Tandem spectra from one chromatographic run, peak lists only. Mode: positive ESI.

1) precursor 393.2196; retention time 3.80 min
393.221 100
391.210 31
313.213 11
311.157 8
235.138 8
293.207 8
356.135 7
174.140 7
203.133 7
229.127 7
147.112 7
143.109 7
250.172 7
175.097 7
189.157 7
317.208 6
101.060 6
374.201 6
301.127 6
159.085 6
113.093 6
277.177 6

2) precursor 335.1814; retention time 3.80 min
290.168 100
333.161 84
319.154 79
131.066 69
125.093 63
273.183 62
101.062 62
149.057 61
219.153 61
221.198 61
149.101 57
313.200 56
167.061 55
318.206 52
189.100 51
318.119 51
326.150 51
110.072 47
166.085 44
133.081 41
239.122 41
239.170 41

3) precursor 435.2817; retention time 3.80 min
433.246 100
173.058 71
433.209 65
417.212 57
417.267 56
235.101 53
238.090 53
416.243 53
309.173 51
318.168 50
130.056 49
200.083 49
220.179 49
165.097 48
178.129 48
167.066 48
383.237 48
104.078 47
169.123 47
235.139 46
419.216 46
189.093 45

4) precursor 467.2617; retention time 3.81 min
465.231 100
465.287 84
139.040 52
139.062 40
177.119 39
323.202 37
298.164 35
393.148 32
207.092 30
157.104 29
189.116 29
447.253 29
163.154 29
175.089 27
243.114 27
171.104 27
252.128 27
169.118 27
183.070 27
125.098 26
135.074 26
379.159 24

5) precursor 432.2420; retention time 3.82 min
432.238 100
207.139 62
193.118 47
177.082 47
399.206 46
233.120 45
133.089 43
173.132 43
145.101 42
314.079 42
225.114 41
293.205 40
308.084 39
412.254 37
179.072 36
370.115 36
240.086 35
185.085 34
138.102 34
146.102 34
175.096 34
180.061 34

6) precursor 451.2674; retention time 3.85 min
451.261 100
449.246 45
393.214 13
431.225 12
173.116 10
391.175 10
295.150 8
251.075 8
384.158 8
185.080 8
107.073 8
417.289 8
237.074 7
261.134 7
184.099 7
243.103 7
349.187 7
332.161 7
229.154 6
222.162 6
371.230 6
267.094 6

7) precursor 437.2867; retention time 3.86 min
435.226 100
435.266 70
167.069 28
165.130 28
435.168 22
361.200 22
193.117 20
421.252 20
89.056 18
417.264 16
152.057 15
286.051 15
297.135 15
279.190 14
180.052 14
261.113 14
267.132 14
195.092 13
418.292 13
181.039 13
198.085 13
355.231 13

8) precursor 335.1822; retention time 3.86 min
335.179 100
333.189 9
177.057 6
317.187 6
135.077 6
235.161 6
180.081 5
167.065 5
251.205 5
168.097 4
290.180 4
281.200 4
245.075 4
273.125 4
109.066 4
179.068 4
125.096 4
316.171 4
333.144 4
149.089 4
299.156 4
319.298 4

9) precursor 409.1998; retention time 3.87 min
109.062 100
391.183 97
407.232 94
239.166 92
195.101 89
345.150 85
199.135 78
215.149 76
349.193 70
121.102 69
131.085 69
209.119 65
245.134 65
275.203 60
225.150 58
345.252 58
330.715 57
274.169 56
361.138 56
205.083 55
208.073 53
127.073 53

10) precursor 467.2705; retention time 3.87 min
465.246 100
303.994 51
265.139 33
465.189 32
245.085 30
193.124 26
175.070 26
209.157 24
294.166 23
309.157 23
179.083 22
447.196 22
184.076 22
313.145 22
350.171 22
250.084 21
276.073 21
277.146 21
149.100 21
254.064 21
449.284 21
138.044 20

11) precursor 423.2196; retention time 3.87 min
209.076 100
421.246 89
421.217 74
237.148 72
245.175 70
166.134 66
229.134 66
117.085 61
207.083 61
215.154 60
407.254 59
115.077 57
217.110 57
403.067 57
361.229 56
151.101 55
233.198 55
364.198 55
181.076 53
207.137 53
209.052 53
181.119 52

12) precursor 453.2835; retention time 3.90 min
251.160 100
451.273 50
252.164 32
225.106 13
453.283 9
355.226 7
184.069 7
239.056 7
299.136 7
451.187 7
289.096 7
253.191 6
248.118 6
264.142 6
311.065 6
415.195 6
437.246 6
197.124 6
207.140 6
353.166 6
166.096 5
223.100 5

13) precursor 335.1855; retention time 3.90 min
335.187 100
333.130 16
132.098 15
290.147 15
317.223 15
209.160 14
189.094 12
277.170 12
110.117 11
113.096 10
117.058 10
163.118 10
180.148 10
223.099 9
331.218 9
333.220 9
101.065 9
333.161 9
303.117 8
195.115 8
225.113 8
317.181 8

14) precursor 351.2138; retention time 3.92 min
351.211 100
349.161 30
141.089 26
251.099 24
193.110 24
124.102 23
259.205 20
127.058 19
107.076 17
233.129 17
97.056 16
349.133 16
291.096 16
218.083 15
233.097 15
260.205 15
208.142 14
209.105 14
331.155 14
151.095 13
168.145 13
293.161 13

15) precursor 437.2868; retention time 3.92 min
437.289 100
435.253 39
417.264 15
109.062 12
123.073 11
182.081 11
226.068 10
394.264 10
419.259 9
267.126 9
321.233 9
104.055 8
405.105 8
183.070 8
324.077 8
435.166 8
305.175 8
331.217 8
256.054 8
176.107 7
351.218 7
145.054 7

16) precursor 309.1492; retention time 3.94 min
229.081 100
291.103 87
163.113 76
251.142 72
247.101 66
133.061 63
225.162 60
173.114 53
179.109 52
273.172 52
293.210 52
151.081 51
275.124 51
144.062 50
307.193 50
277.100 49
307.090 49
147.042 48
109.097 48
224.075 48
251.058 48
123.081 47

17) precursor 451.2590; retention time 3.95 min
451.257 100
449.252 91
199.126 19
183.103 17
265.098 14
235.125 13
170.122 13
97.027 12
122.025 12
289.178 11
433.265 11
245.120 11
432.232 11
150.065 10
175.118 10
335.087 10
244.161 10
398.228 10
317.230 10
251.117 9
217.157 9
233.117 9

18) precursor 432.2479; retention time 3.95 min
432.242 100
397.219 88
311.220 82
377.232 79
414.218 78
415.259 76
413.191 71
245.135 69
414.247 69
379.280 59
238.148 54
415.186 53
233.108 48
335.176 47
209.163 46
300.205 45
215.129 44
177.107 43
192.106 43
227.134 43
95.087 41
397.292 41

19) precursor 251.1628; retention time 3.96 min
251.161 100
135.126 7
215.159 5
105.071 5
235.160 5
162.091 5
209.106 4
217.162 4
209.143 4
233.166 4
233.147 3
164.985 3
205.073 3
234.183 3
234.136 3
249.210 2

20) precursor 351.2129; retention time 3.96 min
351.210 100
349.198 30
251.134 7
315.200 6
274.186 6
281.142 5
333.210 5
144.113 4
175.102 4
190.078 4
201.159 4
261.090 4
135.112 4
119.087 3
291.169 3
93.069 3
163.109 3
183.103 3
189.091 3
223.116 3
317.166 3
334.207 3

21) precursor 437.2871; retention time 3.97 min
435.251 100
435.307 36
419.307 27
235.110 22
337.186 21
199.125 20
243.100 20
185.064 19
419.252 19
195.061 18
240.125 18
277.140 18
307.205 17
234.135 17
305.159 16
311.175 15
188.101 15
193.126 15
392.319 15
395.108 15
176.038 15
354.248 15

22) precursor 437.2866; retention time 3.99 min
435.258 100
337.104 28
417.161 28
419.294 28
247.153 26
202.158 26
417.260 25
229.107 23
319.138 23
195.065 23
233.070 23
275.148 22
276.171 22
225.155 21
167.080 20
291.171 20
116.056 20
227.180 20
187.156 20
231.136 19
349.139 19
210.092 19

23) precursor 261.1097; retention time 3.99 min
261.112 100
161.094 18
206.129 18
147.120 17
243.159 17
258.041 14

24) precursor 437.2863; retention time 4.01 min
435.279 100
435.231 87
181.115 20
418.249 18
121.109 16
249.135 15
131.093 15
419.288 15
157.974 15
171.058 15
223.110 14
321.140 14
199.109 13
402.160 13
125.101 13
261.108 13
385.206 13
400.200 13
167.078 12
420.242 12
431.151 12
153.089 11

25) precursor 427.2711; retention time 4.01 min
210.085 100
425.194 78
425.287 78
144.101 77
183.072 72
149.098 70
255.167 63
254.164 62
285.233 62
395.263 62
180.103 60
159.070 57
227.160 57
366.271 57
311.222 56
219.128 54
375.242 54
211.152 53
181.112 52
367.223 52
325.222 51
233.070 50

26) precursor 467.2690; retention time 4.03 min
467.264 100
449.266 26
251.130 25
465.281 19
465.248 16
450.276 9
294.140 9
83.047 8
351.188 7
227.121 6
416.169 6
431.260 6
316.045 6
234.095 6
451.270 6
177.118 5
179.109 5
381.239 5
450.203 5
465.332 5
309.168 5
191.110 5

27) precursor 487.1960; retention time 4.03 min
325.143 100
326.149 21
178.062 13
261.109 9
177.050 6
191.077 6
246.097 5
327.150 4
225.062 4
153.055 4
179.064 4
181.064 4
485.268 4
468.270 4
264.072 3
270.101 3
110.074 3
167.059 3
251.163 3
245.140 3
181.120 3
452.283 3

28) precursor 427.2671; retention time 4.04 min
425.260 100
189.122 83
97.069 74
408.280 69
95.053 64
183.099 63
391.177 60
377.258 60
232.141 58
211.136 56
409.214 56
391.253 54
403.078 53
117.086 52
197.121 50
199.138 47
321.117 47
259.162 46
291.194 45
425.208 45
265.185 44
383.174 43

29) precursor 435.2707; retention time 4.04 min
433.248 100
227.124 90
165.081 48
167.067 41
213.111 36
420.244 35
266.097 35
168.079 34
205.076 33
193.184 33
175.081 33
289.155 32
187.094 31
419.254 31
83.045 31
150.076 31
178.052 31
275.200 31
300.214 30
390.245 30
190.139 30
245.128 28

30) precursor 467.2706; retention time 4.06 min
467.272 100
449.259 39
465.254 23
251.120 19
157.100 15
265.141 15
447.254 14
252.125 9
223.132 8
293.137 8
135.120 8
235.098 7
229.157 7
385.028 7
450.262 7
201.164 7
310.110 7
167.098 6
172.115 6
191.063 6
141.079 6
228.106 6

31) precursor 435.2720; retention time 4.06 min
435.277 100
227.132 22
245.140 19
401.225 18
433.266 13
402.226 10
231.134 9
213.116 9
417.275 8
246.154 7
383.214 6
173.097 6
433.216 5
288.211 5
233.118 5
209.088 5
377.222 5
338.222 5
385.225 5
277.129 4
294.212 4
191.078 4

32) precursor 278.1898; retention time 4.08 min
278.193 100
233.135 22
218.113 7
91.057 5
117.069 4
178.078 4
234.141 4
105.069 4
191.081 4
203.086 3
219.103 2
192.095 2
205.085 2
179.078 1
205.109 1
231.109 1
207.100 1
149.030 1
235.151 1
155.085 1
204.083 1
190.042 1

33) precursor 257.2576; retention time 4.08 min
212.210 100
163.081 58
105.032 27
236.013 17
89.066 16
118.097 16
223.144 16
117.059 15
111.076 15
155.145 13
126.056 12
164.086 11
95.046 11
240.125 11
171.032 11
239.142 11
167.111 11
213.158 10
219.197 10
240.200 10
147.084 10
141.091 10

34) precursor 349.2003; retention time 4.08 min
329.227 100
347.223 99
149.137 97
249.154 95
197.135 85
277.234 85
237.116 77
251.130 77
155.109 74
245.015 72
189.118 70
169.078 69
241.092 68
347.194 68
133.096 67
251.163 65
251.217 65
193.101 62
329.181 62
244.133 60
290.072 60
302.130 57

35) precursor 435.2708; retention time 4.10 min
435.267 100
433.249 12
319.149 4
193.122 4
335.184 4
311.185 3
251.120 3
233.072 3
433.191 3
221.075 3
229.153 3
95.047 3
231.118 3
209.081 3
225.097 3
163.076 2
307.149 2
165.061 2
369.133 2
275.203 2
363.236 2
92.058 2

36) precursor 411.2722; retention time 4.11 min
181.047 100
99.044 59
167.102 52
225.075 47
207.134 46
409.256 44
375.237 39
393.257 38
137.094 37
246.062 37
317.220 35
374.198 35
165.090 35
261.111 35
351.166 35
143.105 34
158.106 34
237.138 33
391.258 32
222.096 32
167.081 31
169.117 31

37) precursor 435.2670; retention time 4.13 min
435.271 100
433.256 20
417.183 15
433.226 13
417.274 10
319.148 9
332.138 9
292.203 9
133.089 9
167.071 9
291.192 9
335.191 8
433.156 8
148.121 8
171.106 8
120.089 8
242.153 7
199.096 7
287.128 7
321.917 7
306.195 7
433.292 7

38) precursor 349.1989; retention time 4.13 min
349.197 100
295.221 17
277.217 13
213.145 10
347.182 8
195.129 8
148.120 6
111.047 6
136.099 6
291.154 5
331.212 5
151.088 5
173.117 5
179.143 5
347.216 5
159.080 5
237.167 5
133.057 5
187.149 4
291.135 4
214.153 4
245.135 4

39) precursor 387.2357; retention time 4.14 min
385.249 100
162.065 65
227.126 59
191.065 54
181.086 53
121.044 48
351.248 48
280.115 44
105.062 40
97.098 39
163.124 36
164.099 36
249.060 35
332.141 35
161.043 31
263.078 30
344.202 30
217.140 29
385.184 29
153.016 29
179.061 29
349.140 29

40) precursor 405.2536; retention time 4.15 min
387.241 100
403.233 96
245.125 82
217.147 74
369.229 62
245.146 55
227.125 42
189.109 39
171.109 34
125.100 32
269.066 31
149.058 26
173.121 25
180.082 25
248.127 25
370.250 24
161.096 24
195.136 23
388.230 23
324.212 22
295.258 21
228.136 21

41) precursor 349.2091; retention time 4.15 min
213.145 100
195.139 63
295.229 58
173.120 53
277.218 41
196.148 31
189.110 27
296.233 22
214.155 20
109.104 19
159.116 19
161.136 14
291.183 11
177.130 11
190.151 10
174.121 9
171.096 9
330.270 9
155.103 9
175.069 9
315.199 9
179.149 8

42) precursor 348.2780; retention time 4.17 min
213.146 100
195.133 67
295.232 64
277.220 56
173.118 52
189.109 29
296.231 20
155.106 15
179.140 15
91.056 14
293.225 13
125.096 13
163.117 13
328.243 11
348.279 11
159.125 10
135.115 10
174.126 10
167.139 9
171.101 9
193.131 9
297.241 9

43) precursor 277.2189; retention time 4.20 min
191.086 100
91.055 80
133.106 79
123.088 75
178.081 74
232.136 71
135.122 68
233.136 67
166.081 62
233.108 62
173.020 61
259.034 58
231.105 58
189.156 57
205.085 57
165.050 53
105.067 51
207.144 51
223.155 51
259.210 51
261.211 50
218.120 49

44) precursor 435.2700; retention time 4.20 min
435.267 100
165.093 16
433.243 16
433.285 14
417.280 9
209.082 8
265.166 7
323.140 7
433.316 7
291.196 7
133.098 6
245.103 6
195.123 6
417.254 6
181.042 6
158.104 6
175.046 6
339.259 6
419.182 6
208.079 6
195.067 5
125.056 5

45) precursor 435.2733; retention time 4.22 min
433.254 100
433.212 78
417.244 57
433.172 41
291.194 38
94.022 30
153.086 25
183.056 25
252.126 24
195.033 24
226.097 24
249.154 24
213.114 23
245.111 23
338.197 23
233.111 23
123.080 22
367.261 22
415.302 21
163.061 21
267.146 20
416.249 20

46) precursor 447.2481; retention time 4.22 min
445.291 100
101.065 67
146.089 65
162.137 62
257.136 62
175.111 59
165.072 56
275.158 53
416.265 53
180.102 52
97.106 50
394.296 49
95.082 48
241.092 48
429.275 47
249.136 45
335.130 45
392.244 45
258.088 45
317.154 45
159.141 44
167.108 44

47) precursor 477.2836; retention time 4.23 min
191.064 100
359.175 90
475.261 86
187.121 77
475.296 73
149.130 72
180.094 68
169.126 65
164.107 62
444.235 60
147.122 59
125.105 58
234.120 57
179.024 55
217.136 52
265.222 50
442.318 50
121.102 50
139.082 50
181.158 49
258.117 49
268.174 48

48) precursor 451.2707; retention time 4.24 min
449.243 100
335.218 35
415.226 31
225.117 28
251.138 28
433.223 24
313.160 20
375.236 19
121.100 19
197.076 18
309.220 18
81.030 18
432.260 18
155.082 17
223.121 17
280.080 17
333.242 17
394.262 17
285.144 17
239.151 17
434.295 17
159.079 16

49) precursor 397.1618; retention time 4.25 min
245.115 100
175.038 44
327.092 22
395.225 15
246.113 14
395.289 12
176.036 9
273.193 9
99.046 9
359.261 9
127.074 8
129.057 8
97.064 8
273.175 8
154.097 7
132.098 7
157.102 7
189.095 7
323.174 7
174.063 7
99.068 7
276.077 7

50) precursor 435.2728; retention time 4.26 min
245.138 100
227.126 37
433.257 31
416.238 29
415.237 28
246.144 27
189.122 18
398.236 17
125.099 17
208.077 14
228.132 12
377.161 12
167.070 10
226.096 10
397.207 9
226.074 9
235.142 9
418.181 8
191.069 8
399.252 8
269.109 8
419.270 7

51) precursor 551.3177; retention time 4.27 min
549.311 100
335.180 50
351.186 46
337.109 46
179.102 44
207.103 42
175.092 41
173.997 38
549.384 37
224.136 37
309.196 35
321.207 35
457.174 35
143.071 34
163.080 34
177.107 34
184.096 33
548.289 33
331.186 32
517.351 32
219.107 31
235.148 30

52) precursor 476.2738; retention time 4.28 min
261.116 100
189.112 77
443.283 59
476.275 56
201.125 55
335.149 47
107.085 47
175.093 45
278.267 42
239.130 41
279.163 41
309.123 41
255.171 41
192.076 39
473.250 39
195.061 38
284.166 38
183.100 35
260.161 35
280.250 35
283.155 35
339.287 35

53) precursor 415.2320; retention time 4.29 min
415.237 100
227.131 15
125.103 13
189.114 12
397.249 7
399.237 5
151.074 5
359.164 5
382.277 5
397.203 5
171.116 5
250.069 4
163.076 4
211.178 4
381.207 4
160.087 4
387.155 4
287.078 4
209.140 4
217.089 4
395.255 4
377.280 4

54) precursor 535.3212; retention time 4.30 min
535.314 100
533.302 30
173.132 15
140.074 14
159.120 13
283.177 13
317.197 12
251.132 12
309.171 12
90.059 12
269.134 11
265.142 11
225.061 10
252.085 10
518.316 10
246.150 9
133.082 9
315.136 9
269.910 9
188.076 9
219.183 9
271.126 9

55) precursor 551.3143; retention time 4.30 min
551.307 100
549.306 62
333.181 39
548.302 37
337.106 29
133.093 25
335.197 24
428.295 22
549.364 22
123.043 21
335.223 21
353.199 21
293.238 19
436.237 19
177.053 19
210.084 18
243.171 18
104.110 18
319.185 18
350.185 18
257.198 17
267.185 17

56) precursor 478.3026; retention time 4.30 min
261.101 100
476.256 44
265.138 32
183.101 28
111.040 25
262.103 23
169.089 22
182.098 21
443.253 21
319.179 21
401.174 19
365.213 18
209.073 18
463.172 18
178.070 17
476.326 17
263.122 17
447.319 17
460.262 17
364.243 17
95.062 16
459.271 16

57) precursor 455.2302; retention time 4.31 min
239.127 100
455.225 47
240.128 9
93.073 8
452.279 8
188.085 6
207.080 6
437.276 6
262.183 6
381.207 6
391.242 6
233.120 6
307.203 6
191.146 5
113.058 5
453.204 5
231.143 5
248.142 5
282.171 5
249.179 5
353.163 5
369.135 5

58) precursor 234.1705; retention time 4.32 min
217.151 100
153.103 19
217.119 11
171.145 9
218.154 7
96.050 7
198.125 5
165.057 5
135.078 5
218.906 3

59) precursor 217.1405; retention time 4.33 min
153.094 100
125.096 83
199.139 83
107.093 80
97.105 65
213.089 59
123.077 58
198.073 58
131.084 54
144.119 52
199.096 52
171.134 50
126.111 50
166.075 49
86.090 47
154.098 40
171.820 40
181.099 38
188.006 36
95.051 34
99.966 10

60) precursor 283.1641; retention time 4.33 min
283.168 100
107.049 88
189.125 50
190.131 19
265.130 13
281.181 9
263.239 9
222.150 9
211.096 9
243.219 9
163.105 7
257.252 7
263.174 7
247.250 7
265.254 6
180.038 6
266.136 6
179.064 6
108.054 5
205.109 5
133.062 5
109.071 5

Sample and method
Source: Homo sapiens
MS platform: maXis
Preparation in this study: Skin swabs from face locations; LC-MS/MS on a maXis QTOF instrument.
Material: facial skin swab
Time: day 1, 0 hours after first use
Treatment: Colgate facial cleanser
Project: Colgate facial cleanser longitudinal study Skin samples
